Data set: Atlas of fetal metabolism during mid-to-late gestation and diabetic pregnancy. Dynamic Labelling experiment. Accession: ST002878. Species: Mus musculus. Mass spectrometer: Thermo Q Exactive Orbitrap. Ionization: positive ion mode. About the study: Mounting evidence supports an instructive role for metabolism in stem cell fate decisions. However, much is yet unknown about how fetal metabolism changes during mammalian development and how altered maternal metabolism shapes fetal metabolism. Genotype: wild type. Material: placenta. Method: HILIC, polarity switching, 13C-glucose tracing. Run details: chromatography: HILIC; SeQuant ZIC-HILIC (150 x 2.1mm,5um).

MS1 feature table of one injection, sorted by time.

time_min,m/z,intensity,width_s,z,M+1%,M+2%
8.40,308.0633,2.2e4,16,-,-,-
8.40,431.0716,1.6e4,16,-,-,-
8.40,125.0961,1.2e4,45,-,-,-
8.40,546.1499,1.2e4,13,-,-,-
8.40,151.0964,9.5e3,42,-,-,-
8.40,100.0396,7.8e3,45,-,-,-
8.46,97.0288,9.9e4,29,-,-,-
8.46,450.0175,6.8e4,26,-,-,-
8.46,282.1178,6.1e4,20,-,-,-
8.46,140.0106,4.2e4,26,-,-,-
8.46,450.1264,3.7e4,19,-,-,-
8.46,182.0574,3.7e4,16,-,-,-
8.46,213.0153,3.3e4,22,-,-,-
8.46,799.0493,3.3e4,20,-,-,-
8.46,193.1331,2.8e4,105,-,-,-
8.46,282.0343,1.6e4,16,-,-,-
8.46,339.0692,1.6e4,13,-,-,-
8.46,195.0876,1.5e4,42,-,-,-
8.46,145.0606,1.4e4,19,-,-,-
8.46,256.0746,1.3e4,26,-,-,-
8.46,317.0624,1.1e4,16,-,-,-
8.46,270.0636,1.0e4,13,-,-,-
8.51,819.1221,8.6e4,13,-,-,-
8.51,639.0711,6.7e4,16,-,-,-
8.51,100.0219,6.3e4,26,-,-,-
8.51,234.0245,5.7e4,19,-,-,-
8.51,213.0397,5.6e4,19,-,-,-
8.51,136.0480,5.1e4,13,-,-,-
8.51,180.0868,5.0e4,19,-,-,-
8.51,260.0523,4.5e4,26,-,-,-
8.51,395.1082,4.4e4,13,-,-,-
8.51,195.0162,4.0e4,19,-,-,-
8.51,445.0597,3.7e4,10,-,-,-
8.51,188.0551,3.1e4,20,-,-,-
8.51,255.0639,2.7e4,19,-,-,-
8.51,112.1163,2.5e4,45,-,-,-
8.51,264.0391,2.4e4,20,-,-,-
8.51,855.0634,1.9e4,16,-,-,-
8.51,291.1117,1.8e4,16,-,-,-
8.51,625.1135,1.5e4,19,-,-,-
8.51,187.0184,1.5e4,16,-,-,-
8.51,420.1620,1.4e4,16,-,-,-
8.51,171.0049,1.2e4,16,-,-,-
8.51,127.0502,8.6e3,45,-,-,-
8.51,337.1233,8.5e3,13,-,-,-
8.57,142.0261,8.7e4,10,-,-,-
8.57,168.0654,8.4e4,19,-,-,-
8.57,405.0082,7.3e4,19,-,-,-
8.57,239.0311,7.1e4,19,-,-,-
8.57,144.9820,5.3e4,390,-,-,-
8.57,176.0662,4.1e4,19,-,-,-
8.57,126.0550,3.5e4,26,-,-,-
8.57,633.2329,3.4e4,19,-,-,-
8.57,123.0441,3.1e4,23,-,-,-
8.57,212.1084,3.0e4,52,-,-,-
8.57,145.1334,2.8e4,19,-,-,-
8.57,259.0919,2.3e4,23,-,-,-
8.57,732.3755,2.1e4,87,3,127,-
8.57,422.0348,2.0e4,13,-,-,-
8.57,249.0628,1.7e4,26,-,-,-
8.57,257.0418,1.6e4,13,-,-,-
8.57,148.0796,1.4e4,20,-,-,-
8.57,247.0927,1.3e4,35,-,-,-
8.57,173.1366,1.2e4,42,-,-,-
8.57,187.1073,1.1e4,29,-,-,-
8.57,158.1174,1.0e4,19,-,-,-
8.57,121.1012,7.0e3,39,-,-,-
8.62,748.2960,8.1e4,23,1,34,-
8.62,798.9544,3.3e4,26,-,-,-
8.62,305.1446,3.1e4,19,-,-,-
8.62,306.0479,2.9e4,19,-,-,-
8.62,274.0915,2.7e4,26,-,-,-
8.62,190.1072,2.7e4,102,-,-,-
8.62,278.0863,2.5e4,26,-,-,-
8.62,637.1341,2.4e4,13,-,-,-
8.62,314.0837,2.2e4,16,-,-,-
8.62,212.1115,1.9e4,29,-,-,-
8.62,561.1958,1.9e4,13,-,-,-
8.62,336.0470,1.6e4,16,-,-,-
8.62,770.2774,1.5e4,19,-,-,-
8.62,346.0403,1.5e4,16,-,-,-
8.62,716.2104,1.3e4,13,-,-,-
8.62,96.0447,1.3e4,29,-,-,-
8.62,506.0125,1.3e4,19,-,-,-
8.62,111.0807,1.1e4,49,-,-,-
8.62,296.0968,1.1e4,16,-,-,-
8.62,227.2228,1.1e4,13,-,-,-
8.62,212.1276,1.0e4,39,-,-,-
8.62,137.1324,1.0e4,35,-,-,-
8.62,153.0656,8.8e3,35,-,-,-
8.62,245.0418,8.4e3,22,-,-,-
8.62,288.1184,8.4e3,16,-,-,-
8.62,140.0705,7.8e3,19,-,-,-
8.62,122.0601,6.6e3,39,-,-,-
8.67,569.0542,9.9e4,16,-,-,-
8.67,187.0709,5.8e4,22,-,-,-
8.67,262.1502,5.0e4,16,-,-,-
8.67,296.0634,4.9e4,23,-,-,-
8.67,639.1220,4.7e4,29,-,-,-
8.67,242.0784,4.4e4,19,-,-,-
8.67,771.0882,3.0e4,16,-,-,-
8.67,241.0307,2.5e4,19,-,-,-
8.67,422.2233,2.5e4,16,-,-,-
8.67,732.4585,2.5e4,19,-,-,-
8.67,279.1180,2.3e4,26,-,-,-
8.67,732.5433,2.1e4,36,-,-,-
8.67,292.1132,2.1e4,19,-,-,-
8.67,732.6259,1.8e4,19,-,-,-
8.67,438.2071,1.6e4,16,-,-,-
8.67,442.1843,1.6e4,16,-,-,-
8.67,143.0394,1.3e4,64,-,-,-
8.67,212.0611,1.1e4,42,-,-,-
8.67,298.0963,1.1e4,23,-,-,-
8.67,215.1022,1.1e4,132,-,-,-
8.67,139.1228,9.4e3,42,-,-,-
8.67,128.1070,8.7e3,29,-,-,-
8.72,890.1247,9.3e4,13,-,-,-
8.72,212.1054,8.4e4,61,-,-,-
8.72,323.1803,6.8e4,16,-,-,-
8.72,272.0871,5.5e4,26,-,-,-
8.72,279.6855,4.3e4,19,2,40,-
8.72,546.0275,2.8e4,16,-,-,-
8.72,212.0751,1.6e4,32,-,-,-
8.72,133.0494,1.6e4,19,-,-,-
8.72,115.0391,1.3e4,19,-,-,-
8.72,186.2215,1.1e4,39,-,-,-
8.72,290.0975,1.1e4,13,-,-,-
8.72,206.0664,1.1e4,32,-,-,-
8.72,137.0960,1.0e4,45,-,-,-
8.72,319.1242,9.9e3,13,-,-,-
8.72,101.0600,9.8e3,32,-,-,-
8.72,169.1219,8.1e3,39,-,-,-
8.72,153.1272,7.6e3,26,-,-,-
8.72,218.1100,5.9e3,29,-,-,-
8.78,250.0503,1.1e5,22,1,8,-
8.78,234.1442,1.0e5,16,-,-,-
8.78,220.0032,8.1e4,29,-,-,-
8.78,275.1706,5.5e4,22,-,-,-
8.78,289.1612,3.9e4,16,-,-,-
8.78,261.1548,3.6e4,13,-,-,-
8.78,273.1437,2.7e4,16,-,-,-
8.78,231.0261,2.4e4,26,-,-,-
8.78,756.1710,2.1e4,13,-,-,-
8.78,303.1766,1.9e4,16,-,-,-
8.78,173.1172,1.8e4,49,-,-,-
8.78,325.0917,1.8e4,16,-,-,-
8.78,118.0652,1.8e4,58,-,-,-
8.78,179.9820,1.7e4,32,-,-,-
8.78,189.1232,1.5e4,29,-,-,-
8.78,347.1665,1.5e4,16,-,-,-
8.78,897.1901,1.4e4,13,-,-,-
8.78,143.1177,1.4e4,16,-,-,-
8.78,342.1386,1.3e4,26,-,-,-
8.78,277.1387,1.2e4,16,-,-,-
8.78,810.5960,1.1e4,16,-,-,-
8.78,364.9929,1.0e4,19,-,-,-
8.78,243.0971,9.2e3,16,-,-,-
8.78,155.0701,8.2e3,19,-,-,-
8.78,228.2315,7.7e3,35,-,-,-
8.78,147.0802,7.4e3,19,-,-,-
8.83,527.1568,1.1e5,32,1,17,-
8.83,349.0534,7.9e4,22,-,-,-
8.83,343.0112,7.7e4,22,-,-,-
8.83,268.1022,5.8e4,22,-,-,-
8.83,490.0720,5.7e4,19,1,16,-
8.83,787.2124,4.9e4,22,1,25,-
8.83,466.0195,4.8e4,22,-,-,-
8.83,487.1644,4.5e4,29,1,19,-
8.83,469.1045,4.3e4,19,-,-,-
8.83,730.2359,4.1e4,19,-,-,-
8.83,142.0203,3.0e4,19,-,-,-
8.83,244.0786,2.5e4,13,-,-,-
8.83,74.0970,2.0e4,19,-,-,-
8.83,543.1306,1.6e4,26,-,-,-
8.83,142.0190,1.6e4,19,-,-,-
8.83,631.0911,1.5e4,16,-,-,-
8.83,423.1817,1.5e4,48,-,-,-
8.83,335.1339,1.4e4,16,-,-,-
8.83,205.0349,1.4e4,22,-,-,-
8.83,559.1565,1.3e4,29,-,-,-
8.83,163.0598,1.2e4,22,-,-,-
8.83,245.0762,1.0e4,16,-,-,-
8.83,198.1125,9.1e3,39,-,-,-
8.83,161.9925,9.0e3,16,-,-,-
8.83,431.0906,8.0e3,13,-,-,-
8.83,179.0485,7.8e3,29,-,-,-
8.83,142.1225,7.7e3,16,-,-,-
8.83,369.0075,7.5e3,26,-,-,-
8.89,565.0821,9.6e4,19,-,-,-
8.89,706.1011,5.4e4,19,-,-,-
8.89,233.1491,4.8e4,23,-,-,-
8.89,295.1492,4.3e4,19,-,-,-
8.89,446.0453,3.9e4,23,-,-,-
8.89,219.1336,3.9e4,16,-,-,-
8.89,587.0640,2.5e4,16,-,-,-
8.89,730.0465,2.3e4,19,-,-,-
8.89,847.1193,2.1e4,16,-,-,-
8.89,476.0912,1.8e4,23,-,-,-
8.89,141.1133,1.7e4,55,-,-,-
8.89,319.1606,1.6e4,16,-,-,-
8.89,372.0444,1.5e4,23,-,-,-
8.89,728.0830,1.3e4,16,-,-,-
8.89,668.1751,1.2e4,19,-,-,-
8.89,139.0500,8.9e3,45,-,-,-
8.89,105.0742,8.7e3,39,-,-,-
8.89,84.0811,8.6e3,39,-,-,-
8.89,196.0806,7.8e3,35,-,-,-
8.94,212.0864,1.0e5,42,-,-,-
8.94,212.0842,9.9e4,45,-,-,-
8.94,147.1126,9.0e4,23,-,-,-
8.94,304.0784,5.9e4,23,1,13,-
8.94,221.0765,5.2e4,23,-,-,-
8.94,545.9849,4.4e4,19,-,-,-
8.94,589.0274,3.5e4,19,-,-,-
8.94,248.0874,2.8e4,23,-,-,-
8.94,247.1394,2.4e4,16,-,-,-
8.94,290.1452,2.3e4,16,-,-,-
8.94,687.0047,2.2e4,13,-,-,-
8.94,143.0233,2.1e4,19,-,-,-
8.94,505.1748,1.4e4,26,-,-,-
8.94,535.1452,1.3e4,13,-,-,-
8.94,397.1471,1.2e4,13,-,-,-
8.94,161.1283,1.2e4,19,-,-,-
8.94,259.1280,1.1e4,13,-,-,-
8.94,226.1799,6.8e3,39,-,-,-
8.94,199.0713,6.6e3,13,-,-,-
8.99,120.9662,7.1e4,39,-,-,-
8.99,145.0493,4.1e4,36,-,-,-
8.99,293.1447,3.1e4,16,-,-,-
8.99,304.1606,2.2e4,39,-,-,-
8.99,244.0924,2.2e4,32,-,-,-
8.99,265.1387,2.1e4,20,-,-,-
8.99,795.2847,1.8e4,16,-,-,-
8.99,465.0768,1.8e4,29,-,-,-
8.99,198.0758,1.6e4,20,-,-,-
8.99,223.0739,1.6e4,23,-,-,-
8.99,213.1230,1.4e4,42,-,-,-
8.99,277.1519,9.0e3,13,-,-,-
8.99,488.0016,7.8e3,16,-,-,-
8.99,121.9662,7.2e3,32,-,-,-
9.05,335.0728,8.8e4,23,-,-,-
9.05,152.0704,5.1e4,20,-,-,-
9.05,351.1863,4.1e4,16,-,-,-
9.05,422.9774,3.7e4,23,-,-,-
9.05,110.0601,3.3e4,26,-,-,-
9.05,185.9901,2.9e4,42,-,-,-
9.05,327.0080,2.3e4,32,-,-,-
9.05,84.0449,1.9e4,52,-,-,-
9.05,286.0678,1.9e4,19,-,-,-
9.05,444.9593,1.5e4,20,-,-,-
9.05,543.0734,1.4e4,13,-,-,-
9.10,299.9692,3.5e4,23,-,-,-
9.10,402.0549,3.2e4,23,-,-,-
9.10,502.9427,2.5e4,13,-,-,-
9.10,160.0603,1.6e4,81,-,-,-
9.10,357.0547,1.2e4,19,-,-,-
9.10,321.9511,1.1e4,19,-,-,-
9.16,260.1962,6.2e4,16,-,-,-
9.16,401.9169,3.2e4,16,-,-,-
9.16,204.0612,2.9e4,23,-,-,-
9.16,798.7721,2.7e4,26,-,-,-
9.16,379.9351,2.7e4,23,-,-,-
9.16,732.2926,2.5e4,32,3,77,-
9.16,336.8931,2.4e4,13,-,-,-
9.16,732.4580,2.2e4,26,-,-,-
9.16,262.1387,2.1e4,32,-,-,-
9.16,424.0373,1.7e4,16,-,-,-
9.16,799.3186,1.6e4,29,-,-,-
9.16,878.7469,1.5e4,26,-,-,-
9.16,282.0997,9.6e3,26,-,-,-
9.16,254.9378,7.8e3,20,-,-,-
9.21,88.0762,1.0e5,80,-,-,-
9.21,104.1019,1.0e5,16,-,-,-
9.21,283.0181,9.9e4,20,-,-,-
9.21,447.0664,8.2e4,20,-,-,-
9.21,104.1144,8.1e4,16,-,-,-
9.21,175.0823,7.4e4,16,-,-,-
9.21,176.9613,4.4e4,83,-,-,-
9.21,346.0403,3.7e4,20,-,-,-
9.21,256.9269,3.2e4,16,-,-,-
9.21,450.1262,3.1e4,19,-,-,-
9.21,148.0965,2.8e4,20,-,-,-
9.21,612.1784,2.1e4,16,-,-,-
9.21,247.1030,2.1e4,20,-,-,-
9.21,784.1555,2.1e4,26,-,-,-
9.21,266.0864,2.1e4,19,-,-,-
9.21,810.4119,2.0e4,20,-,-,-
9.21,325.0617,1.7e4,23,-,-,-
9.21,158.0558,1.5e4,16,-,-,-
9.21,588.0849,1.4e4,13,-,-,-
9.21,584.1350,1.3e4,16,-,-,-
9.21,148.1138,1.2e4,16,-,-,-
9.21,891.5573,1.1e4,23,-,-,-
9.21,878.6484,9.3e3,29,-,-,-
9.21,305.0003,7.1e3,13,-,-,-
9.27,562.1534,7.3e4,22,1,22,-
9.27,631.1480,6.2e4,19,-,-,-
9.27,798.8631,2.5e4,23,-,-,-
9.27,810.6862,2.5e4,16,-,-,-
9.27,798.6806,2.5e4,52,-,-,-
9.27,482.1965,1.9e4,16,-,-,-
9.27,708.2528,1.9e4,45,-,-,-
9.27,205.0815,1.9e4,13,-,-,-
9.27,298.9922,1.8e4,20,-,-,-
9.27,389.1308,1.3e4,16,-,-,-
9.27,182.0842,1.2e4,20,-,-,-
9.27,462.1452,1.2e4,29,-,-,-
9.27,290.0864,1.1e4,26,-,-,-
9.32,649.0206,6.3e4,16,-,-,-
9.32,313.0288,4.4e4,22,-,-,-
9.32,808.2458,3.9e4,26,-,-,-
9.32,292.1018,3.5e4,19,-,-,-
9.32,732.5426,3.2e4,20,-,-,-
9.32,298.0221,2.5e4,22,-,-,-
9.32,316.0324,2.4e4,26,-,-,-
9.32,302.0627,2.4e4,22,-,-,-
9.32,190.0706,1.8e4,16,-,-,-
9.32,799.2278,1.7e4,20,-,-,-
9.32,348.1392,1.5e4,22,-,-,-
9.32,512.1105,1.4e4,13,-,-,-
9.32,203.1134,1.1e4,20,-,-,-
9.32,545.9579,9.0e3,16,-,-,-
9.37,285.1202,2.6e4,42,-,-,-
9.37,455.0888,1.9e4,16,-,-,-
9.37,765.2033,1.8e4,26,-,-,-
9.37,567.9680,1.8e4,39,-,-,-
9.37,191.0103,6.7e3,13,-,-,-
9.43,219.0049,9.8e4,22,-,-,-
9.43,291.1544,9.4e4,19,1,14,-
9.43,273.0362,5.0e4,26,-,-,-
9.43,237.0152,3.9e4,19,-,-,-
9.43,227.1151,2.8e4,13,-,-,-
9.43,444.2695,1.8e4,22,-,-,-
9.43,322.0889,1.6e4,13,-,-,-
9.43,139.0389,1.5e4,19,-,-,-
9.43,318.0400,1.2e4,16,-,-,-
9.43,287.0631,1.0e4,16,-,-,-
9.43,355.2580,6.9e3,16,-,-,-
9.43,146.1174,5.6e3,36,-,-,-
9.48,667.2270,8.4e4,26,1,31,10
9.48,265.1111,4.5e4,26,-,-,-
9.48,191.0660,3.4e4,19,-,-,-
9.48,198.0274,3.3e4,19,-,-,-
9.48,912.0034,3.0e4,16,-,-,-
9.48,122.0713,2.8e4,22,-,-,-
9.48,708.0796,2.7e4,19,-,-,-
9.48,728.2806,2.1e4,13,-,-,-
9.48,189.1343,1.9e4,33,-,-,-
9.48,546.0276,1.6e4,19,-,-,-
9.48,300.1912,1.2e4,19,-,-,-
9.48,144.0476,1.2e4,16,-,-,-
9.48,163.0598,9.6e3,19,-,-,-
9.48,137.0457,8.7e3,103,-,-,-
9.48,189.1233,8.6e3,13,-,-,-
9.48,504.1905,8.1e3,19,-,-,-
9.48,97.0250,8.1e3,16,-,-,-
9.48,705.7941,7.2e3,29,-,-,-
9.48,589.9498,6.9e3,16,-,-,-
9.48,122.0601,6.0e3,54,-,-,-
9.53,350.2276,7.2e4,19,1,15,-
9.53,212.1052,6.9e4,23,-,-,-
9.53,325.1121,5.8e4,26,-,-,-
9.53,567.0608,3.9e4,19,-,-,-
9.53,649.2172,3.6e4,26,1,27,-
9.53,487.1644,3.5e4,29,-,-,-
9.53,274.9710,2.3e4,19,-,-,-
9.53,292.9817,1.9e4,19,-,-,-
9.53,342.1384,1.9e4,22,-,-,-
9.53,346.1249,1.8e4,19,-,-,-
9.53,307.0321,1.7e4,19,-,-,-
9.53,85.0289,1.7e4,26,-,-,-
9.53,301.1685,1.3e4,19,-,-,-
9.53,666.2434,1.2e4,32,-,-,-
9.53,355.0733,1.1e4,13,-,-,-
9.53,227.0653,9.9e3,16,-,-,-
9.53,331.1258,9.4e3,16,-,-,-
9.53,810.5951,7.9e3,16,-,-,-
9.53,706.6535,7.5e3,29,-,-,-
9.53,115.0755,6.8e3,64,-,-,-
9.58,97.0289,6.5e4,13,-,-,-
9.58,205.1183,6.2e4,16,-,-,-
9.58,117.1024,5.7e4,19,-,-,-
9.58,506.0977,3.8e4,23,-,-,-
9.58,809.0099,2.8e4,16,-,-,-
9.58,706.0813,2.1e4,29,-,-,-
9.58,774.2311,2.0e4,20,-,-,-
9.58,260.0523,1.9e4,22,-,-,-
9.58,332.0732,1.7e4,19,-,-,-
9.58,870.3063,1.6e4,33,-,-,-
9.58,528.1050,1.4e4,19,-,-,-
9.58,681.6400,1.3e4,43,-,-,-
9.58,158.1174,1.3e4,33,-,-,-
9.58,212.1266,1.2e4,29,-,-,-
9.58,705.1827,1.1e4,19,-,-,-
9.58,618.4479,1.1e4,26,-,-,-
9.58,464.9750,9.5e3,16,-,-,-
9.58,212.0610,9.3e3,29,-,-,-
9.58,212.1145,8.4e3,47,-,-,-
9.58,185.0701,5.2e3,16,-,-,-
9.64,176.0374,8.8e4,20,-,-,-
